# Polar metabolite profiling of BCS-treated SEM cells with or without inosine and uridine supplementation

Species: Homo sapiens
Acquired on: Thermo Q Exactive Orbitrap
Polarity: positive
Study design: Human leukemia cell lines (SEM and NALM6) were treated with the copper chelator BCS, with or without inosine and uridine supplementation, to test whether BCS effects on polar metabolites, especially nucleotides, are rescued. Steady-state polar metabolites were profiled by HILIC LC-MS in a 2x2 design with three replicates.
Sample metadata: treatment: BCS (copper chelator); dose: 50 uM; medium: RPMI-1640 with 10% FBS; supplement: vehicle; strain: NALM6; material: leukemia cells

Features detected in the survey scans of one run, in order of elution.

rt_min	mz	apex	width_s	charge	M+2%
5.69	118.090	1.4e5	17	-	-
5.69	73.084	1.3e5	23	-	-
5.69	222.092	1.2e5	10	-	-
5.69	546.031	1.0e5	12	-	-
5.69	122.081	8.8e4	33	-	-
5.69	354.248	6.2e4	8	-	-
5.71	156.102	4.3e5	23	-	-
5.71	752.513	1.0e5	62	-	-
5.71	120.044	8.5e4	7	-	-
5.73	220.081	1.6e5	23	-	-
5.73	418.949	1.6e5	66	-	-
5.73	134.118	1.5e5	23	-	-
5.73	118.091	1.4e5	12	-	-
5.73	279.071	8.3e4	12	-	-
5.75	514.058	1.9e5	18	-	-
5.75	118.081	1.5e5	14	-	-
5.75	118.052	1.1e5	21	-	-
5.75	774.633	9.7e4	9	-	-
5.75	118.120	7.5e4	21	-	-
5.77	331.209	1.1e5	18	-	-
5.77	520.072	8.6e4	13	-	-
5.77	95.060	7.0e4	13	-	-
5.79	89.996	1.2e5	10	-	-
5.79	160.097	8.6e4	27	-	-
5.79	290.240	6.7e4	12	-	-
5.81	116.066	6.8e5	7	-	-
5.81	173.165	3.5e5	13	-	-
5.81	123.097	2.6e5	18	-	-
5.81	691.994	1.2e5	23	-	-
5.81	152.034	1.2e5	62	-	-
5.81	150.112	1.1e5	18	-	-
5.81	366.066	9.9e4	10	-	-
5.83	203.175	1.0e5	6	-	-
5.83	125.090	1.0e5	23	-	-
5.83	367.268	6.7e4	9	-	-
5.85	116.076	9.0e5	27	1	-
5.85	621.439	1.5e5	52	-	-
5.85	224.101	1.1e5	18	-	-
5.85	120.090	1.1e5	15	-	-
5.85	152.071	7.5e4	7	-	-
5.87	166.072	8.9e5	30	1	-
5.87	817.932	3.9e5	44	-	-
5.87	132.138	3.1e5	10	-	-
5.87	242.222	1.9e5	17	-	-
5.87	119.086	1.7e5	16	-	-
5.87	304.066	1.2e5	20	-	-
5.87	413.969	9.4e4	12	-	-
5.87	403.118	8.9e4	16	-	-
5.87	414.228	7.7e4	8	-	-
5.87	228.232	7.2e4	10	-	-
5.89	410.073	3.4e5	14	-	-
5.89	188.128	1.3e5	52	-	-
5.89	154.050	1.0e5	28	-	-
5.89	128.107	9.5e4	25	-	-
5.89	108.044	9.2e4	28	-	-
5.90	496.939	1.3e5	24	-	-
5.90	658.509	1.1e5	14	-	-
5.90	350.156	9.2e4	9	-	-
5.90	163.112	8.9e4	28	-	-
5.90	90.658	6.9e4	20	-	-
5.92	420.955	7.8e5	57	-	-
5.92	665.465	1.4e5	32	-	-
5.92	468.389	1.2e5	21	-	-
5.92	80.049	8.8e4	13	-	-
5.92	439.381	7.5e4	8	-	-
5.92	459.989	7.5e4	12	-	-
5.92	537.192	6.8e4	13	-	-
5.92	136.076	6.7e4	14	-	-
5.94	116.105	5.9e5	7	-	-
5.94	128.143	4.1e5	14	-	-
5.94	116.078	2.9e5	15	-	-
5.94	116.083	2.7e5	7	-	-
5.94	116.063	2.7e5	16	-	-
5.94	404.118	1.9e5	21	-	-
5.94	818.929	1.4e5	73	-	-
5.94	179.064	1.2e5	58	-	-
5.94	614.482	1.0e5	30	-	-
5.94	274.274	8.9e4	13	-	-
5.94	138.091	7.6e4	8	-	-
5.96	157.097	3.9e5	39	-	-
5.96	459.974	3.0e5	38	1	-
5.96	779.518	1.7e5	39	-	-
5.96	174.128	1.2e5	61	-	-
5.96	368.424	9.1e4	20	-	-
5.96	308.279	8.2e4	17	-	-
5.98	75.076	8.7e5	30	-	-
5.98	242.125	6.9e5	24	-	-
5.98	121.081	5.5e5	30	-	-
5.98	518.369	3.1e5	14	-	-
5.98	436.931	2.6e5	39	-	-
5.98	118.123	2.2e5	15	-	-
5.98	501.002	1.7e5	44	-	-
5.98	141.139	1.5e5	15	-	-
5.98	577.414	1.1e5	15	-	-
5.98	534.379	9.5e4	14	-	-
5.98	291.252	9.0e4	16	-	-
5.98	251.046	6.7e4	6	-	-
6.00	501.390	3.2e5	58	1	-
6.00	359.253	2.9e5	40	-	-
6.00	544.015	2.4e5	16	-	-
6.00	170.096	1.5e5	95	-	-
6.00	159.149	1.4e5	15	-	-
6.00	506.347	1.2e5	16	-	-
6.00	71.073	9.7e4	14	-	-
6.00	380.336	8.4e4	14	-	-
6.00	489.361	7.6e4	12	-	-
6.00	112.076	6.9e4	9	-	-
6.00	352.305	6.5e4	6	-	-
6.00	124.089	6.4e4	8	-	-
6.02	116.103	1.1e6	16	1	-
6.02	117.068	8.6e5	30	-	-
6.02	157.170	4.3e5	15	-	-
6.02	778.515	2.7e5	43	-	-
6.02	425.287	2.4e5	98	-	-
6.02	708.488	1.7e5	133	-	-
6.02	343.259	1.6e5	15	-	-
6.02	421.960	1.4e5	53	-	-
6.02	261.131	1.4e5	40	-	-
6.02	433.331	1.1e5	65	-	-
6.02	122.048	7.5e4	15	-	-
6.02	227.128	7.4e4	13	-	-
6.04	512.043	2.5e5	20	-	-
6.04	230.186	1.8e5	12	-	-
6.04	158.093	1.0e5	15	-	-
6.04	393.150	9.7e4	13	-	-
6.04	198.160	9.5e4	8	-	-
6.04	650.467	8.2e4	7	-	-
6.04	199.001	7.8e4	9	-	-
6.04	290.240	7.2e4	10	-	-
6.04	419.113	6.8e4	9	-	-
6.04	231.134	6.5e4	8	-	-
6.06	229.154	6.0e5	28	-	-
6.06	440.942	2.2e5	28	-	-
6.06	90.547	2.1e5	32	-	-
6.06	814.628	9.3e4	12	-	-
6.06	120.044	9.3e4	23	-	-
6.06	858.894	7.6e4	10	-	-
6.08	167.048	2.0e5	18	-	-
6.08	830.905	1.6e5	28	-	-
6.08	514.314	1.5e5	21	-	-
6.08	199.144	1.1e5	36	-	-
6.08	469.400	1.0e5	17	-	-
6.10	116.104	1.1e6	22	-	-
6.10	88.112	8.8e5	6	-	-
6.10	116.038	6.7e5	7	-	-
6.10	852.887	2.8e5	20	1	-
6.10	206.077	2.3e5	21	-	-
6.10	929.985	8.9e4	9	-	-
6.10	466.907	8.7e4	6	-	-
6.10	445.177	8.3e4	31	-	-
6.10	140.002	8.2e4	9	-	-
6.12	143.154	2.9e5	13	-	-
6.12	181.028	1.8e5	22	-	-
6.12	147.080	8.7e4	9	-	-
6.12	90.659	8.2e4	8	-	-
6.14	124.024	2.1e5	18	-	-
6.14	117.076	1.9e5	15	-	-
6.14	367.005	1.3e5	9	-	-
6.14	152.047	1.1e5	10	-	-
6.14	133.079	8.4e4	12	-	-
6.15	90.091	6.1e5	12	-	-
6.15	189.123	2.0e5	32	-	-
6.15	101.107	1.8e5	12	-	-
6.15	114.128	1.4e5	13	-	-
6.15	428.384	1.1e5	16	-	-
6.15	630.048	9.8e4	18	-	-
6.17	228.087	3.8e5	5	-	-
6.17	387.103	2.3e5	17	-	-
6.17	246.061	1.4e5	6	-	-
6.17	254.075	1.3e5	12	-	-
6.17	284.134	1.3e5	7	-	-
6.17	245.076	1.3e5	9	-	-
6.17	176.092	1.2e5	9	-	-
6.17	286.248	1.2e5	9	-	-
6.17	200.055	1.2e5	6	-	-
6.17	348.128	1.1e5	15	-	-
6.19	273.071	2.3e5	17	-	-
6.19	258.108	2.0e5	13	-	-
6.19	305.086	1.4e5	10	-	-
6.19	365.128	1.1e5	14	-	-
6.19	113.107	1.1e5	13	-	-
6.19	304.066	9.6e4	9	-	-
6.19	177.131	8.7e4	8	-	-
6.21	390.119	1.0e6	18	-	-
6.21	219.097	5.7e5	18	-	-
6.21	575.129	2.2e5	16	-	-
6.21	710.997	2.1e5	9	-	-
6.21	347.058	1.9e5	42	-	-
6.21	187.126	1.7e5	93	-	-
6.21	158.096	1.4e5	23	-	-
6.21	258.080	1.2e5	6	-	-
6.21	283.086	1.2e5	9	-	-
6.21	200.164	1.2e5	28	-	-
6.21	147.121	8.9e4	23	-	-
6.23	241.117	4.7e5	38	-	-
6.23	217.118	3.0e5	15	-	-
6.23	786.163	2.8e5	16	-	-
6.23	129.139	2.2e5	13	-	-
6.23	438.221	1.2e5	21	-	-
6.23	248.076	1.0e5	10	-	-
6.25	261.144	5.4e5	17	-	-
6.25	681.028	1.8e5	14	-	-
6.25	164.092	1.6e5	21	-	-
6.25	202.180	1.2e5	99	-	-
6.27	176.128	1.0e6	17	-	-
6.27	135.092	2.7e5	7	-	-
6.27	116.079	2.7e5	35	-	-
6.27	262.128	1.9e5	75	-	-
6.27	234.077	1.8e5	58	-	-
6.27	423.092	1.5e5	24	-	-
6.29	191.102	4.5e5	25	-	-
6.29	447.055	3.4e5	20	-	-
6.29	277.055	1.8e5	24	-	-
6.29	188.176	1.3e5	31	-	-
6.29	168.149	1.3e5	7	-	-
6.29	302.243	1.2e5	27	-	-
6.29	327.032	1.2e5	9	-	-
6.31	364.124	5.3e5	21	-	-
6.31	457.303	4.2e5	100	-	-
6.31	326.084	2.0e5	27	-	-
6.31	276.090	1.9e5	16	-	-
6.31	325.064	1.5e5	12	-	-
6.33	282.083	1.1e6	17	-	-
6.33	146.117	1.1e6	44	-	-
6.33	303.082	5.1e5	18	-	-
6.33	182.048	3.6e5	21	-	-
6.33	301.053	3.5e5	37	-	-
6.33	653.103	3.1e5	18	-	-
6.33	344.133	3.1e5	17	-	-
6.33	480.115	2.6e5	20	-	-
6.33	277.103	2.2e5	27	-	-
6.33	262.965	2.1e5	10	-	-
6.35	194.048	8.6e5	17	-	-
6.35	319.063	7.8e5	24	-	-
6.35	384.152	7.5e5	21	-	-
6.35	233.065	7.0e5	17	-	-
6.35	157.061	4.8e5	18	-	-
6.35	555.112	4.5e5	16	-	-
6.35	187.108	4.5e5	17	-	-
6.35	538.005	3.7e5	17	1	-
6.35	301.032	3.6e5	23	-	-
6.35	118.065	3.1e5	16	-	-
6.35	85.028	2.9e5	20	-	-
6.35	244.094	2.4e5	16	-	-
6.35	304.150	2.2e5	16	-	-
6.35	306.081	1.7e5	14	-	-
6.35	258.072	1.7e5	14	-	-
6.35	288.076	1.7e5	24	-	-
6.35	142.123	1.6e5	39	-	-
6.35	424.108	1.5e5	15	-	-
6.35	117.077	1.5e5	23	-	-
6.35	232.093	1.4e5	16	-	-
6.35	193.054	1.3e5	6	-	-
6.35	137.060	1.3e5	13	-	-
6.35	168.066	1.2e5	17	-	-
6.37	257.077	1.0e6	20	-	-
6.37	289.072	8.2e5	23	-	-
6.37	463.088	8.0e5	18	-	-
6.37	217.082	6.9e5	15	-	-
6.37	278.123	6.5e5	18	-	-
6.37	424.089	6.0e5	21	-	-
6.37	171.077	5.1e5	24	-	-
6.37	323.108	4.6e5	23	-	-
6.37	441.103	4.6e5	16	-	-
6.37	244.081	4.1e5	20	-	-
6.37	462.362	4.1e5	50	-	-
6.37	113.023	3.7e5	18	-	-
6.37	274.103	3.3e5	17	-	-
6.37	188.092	2.6e5	14	-	-
6.37	229.082	2.6e5	27	-	-
6.37	485.070	2.5e5	16	-	-
6.37	87.044	2.5e5	22	-	-
6.37	347.097	2.4e5	24	-	-
6.37	230.066	2.3e5	17	-	-
6.37	453.174	2.2e5	13	-	-
6.37	271.061	2.2e5	21	-	-
6.37	260.113	2.1e5	13	-	-
6.37	272.076	2.0e5	27	-	-
6.37	187.071	2.0e5	9	-	-
6.37	722.508	1.9e5	88	-	-
6.37	127.050	1.9e5	69	-	-
6.37	242.066	1.8e5	14	-	-
6.37	201.051	1.8e5	27	-	-
6.37	201.039	1.7e5	14	-	-
6.37	366.053	1.6e5	16	-	-
6.37	570.457	1.6e5	54	-	-
6.37	391.123	1.6e5	20	-	-
6.37	433.109	1.6e5	15	-	-
6.37	390.139	1.5e5	13	-	-
6.37	81.045	1.5e5	31	-	-
6.37	121.064	1.4e5	12	-	-
6.37	703.011	1.4e5	12	-	-
6.38	147.044	1.0e6	16	-	-
6.38	188.101	1.0e6	15	-	-
6.38	185.092	8.3e5	23	-	-
6.38	127.076	7.9e5	14	-	-
6.38	262.092	5.7e5	23	-	-
6.38	394.170	5.6e5	17	-	-
6.38	149.044	5.2e5	16	-	-
6.38	116.105	3.8e5	16	-	-
6.38	141.018	3.8e5	22	-	-
6.38	103.039	3.6e5	24	-	-
6.38	167.081	3.6e5	23	-	-
6.38	172.060	3.3e5	31	-	-
6.38	173.081	3.3e5	17	-	-
6.38	190.107	2.8e5	51	-	-
6.38	533.131	2.8e5	10	-	-
6.38	173.044	2.3e5	20	-	-
6.38	201.087	2.1e5	36	-	-
6.38	176.038	2.1e5	17	-	-
6.38	450.170	1.9e5	9	-	-
6.38	184.060	1.9e5	49	-	-
6.38	84.508	1.8e5	39	-	-
6.38	161.092	1.8e5	14	-	-
6.38	341.145	1.7e5	9	-	-
6.38	97.028	1.7e5	21	-	-
6.38	129.065	1.6e5	30	-	-
6.38	73.028	1.6e5	16	-	-
6.38	181.049	1.3e5	17	-	-
6.38	458.307	1.3e5	23	-	-
6.38	155.045	1.2e5	8	-	-
6.38	506.257	1.2e5	10	-	-
6.40	119.049	1.1e6	16	-	-
6.40	191.105	1.0e6	12	-	-
6.40	221.113	7.1e5	32	-	-
6.40	209.044	5.2e5	20	-	-
6.40	156.074	4.6e5	14	-	-
6.40	183.029	3.7e5	15	-	-
6.40	144.096	3.0e5	16	-	-
6.40	142.096	2.9e5	13	-	-
6.40	155.034	2.6e5	18	-	-
6.40	500.082	2.1e5	12	-	-
6.40	437.092	2.1e5	13	-	-
6.40	198.089	1.9e5	14	-	-
6.40	167.034	1.9e5	59	-	-
6.40	515.120	1.9e5	12	-	-
6.40	194.102	1.7e5	24	-	-
6.40	179.034	1.7e5	9	-	-
6.40	225.039	1.3e5	15	-	-
6.40	665.465	1.3e5	10	-	-
6.40	90.019	1.1e5	10	-	-
6.42	389.118	1.1e6	14	-	-
6.42	263.064	6.4e5	18	-	-
6.42	399.146	5.2e5	13	-	-
6.42	146.081	3.9e5	23	-	-
6.42	185.044	2.3e5	24	-	-
6.42	156.065	2.2e5	37	-	-
6.42	718.572	2.2e5	75	-	-
6.42	71.013	1.9e5	15	-	-
6.42	101.023	1.9e5	10	-	-
6.42	349.039	1.5e5	13	-	-
6.42	316.113	1.5e5	14	-	-
6.42	203.055	1.5e5	16	-	-
6.42	547.128	1.5e5	9	-	-
6.44	144.102	2.8e5	29	-	-
6.44	91.054	2.4e5	21	-	-
6.44	206.066	2.3e5	25	-	-
6.44	329.005	2.2e5	73	-	-
6.44	176.139	2.1e5	16	-	-
6.44	488.140	2.0e5	15	-	-
6.44	263.188	2.0e5	22	-	-
6.44	199.060	1.5e5	14	-	-
6.44	350.326	1.3e5	27	-	-
6.46	327.103	1.0e6	24	1	-
6.46	367.049	5.5e5	18	-	-
6.46	785.586	2.2e5	59	-	-
6.46	144.065	1.8e5	65	-	-
6.46	160.097	1.4e5	35	-	-
6.48	88.076	7.4e5	116	-	-
6.48	380.154	3.1e5	20	-	-
6.48	119.034	3.1e5	18	-	-
6.48	339.139	2.6e5	16	-	-
6.48	213.123	2.5e5	32	-	-
6.48	246.061	1.8e5	27	-	-
6.48	127.061	1.8e5	40	-	-
6.48	386.168	1.7e5	13	-	-
6.48	101.071	1.7e5	34	-	-
6.48	314.146	1.6e5	38	-	-
6.48	331.137	1.4e5	5	-	-
6.48	242.065	1.1e5	14	-	-
6.48	767.575	9.3e4	10	-	-
6.50	133.032	4.8e5	17	-	-
6.50	814.462	4.3e5	36	-	-
6.50	263.090	3.6e5	7	-	-
6.50	814.628	1.3e5	49	-	-
6.50	123.080	1.3e5	32	-	-
6.50	438.221	1.1e5	6	-	-
6.52	289.055	1.1e6	24	1	-
6.52	173.092	1.1e6	17	-	-
6.52	329.047	5.5e5	17	-	-
6.52	253.104	4.4e5	91	-	-
6.52	325.124	2.4e5	15	-	-
6.52	150.076	2.1e5	57	-	-
6.52	270.118	1.9e5	39	-	-
6.52	209.154	1.8e5	37	-	-
6.52	159.113	1.7e5	161	-	-
6.52	190.050	1.6e5	61	-	-
6.52	139.039	1.3e5	16	-	-
6.52	305.268	1.2e5	22	-	-
6.52	389.031	9.4e4	8	-	-
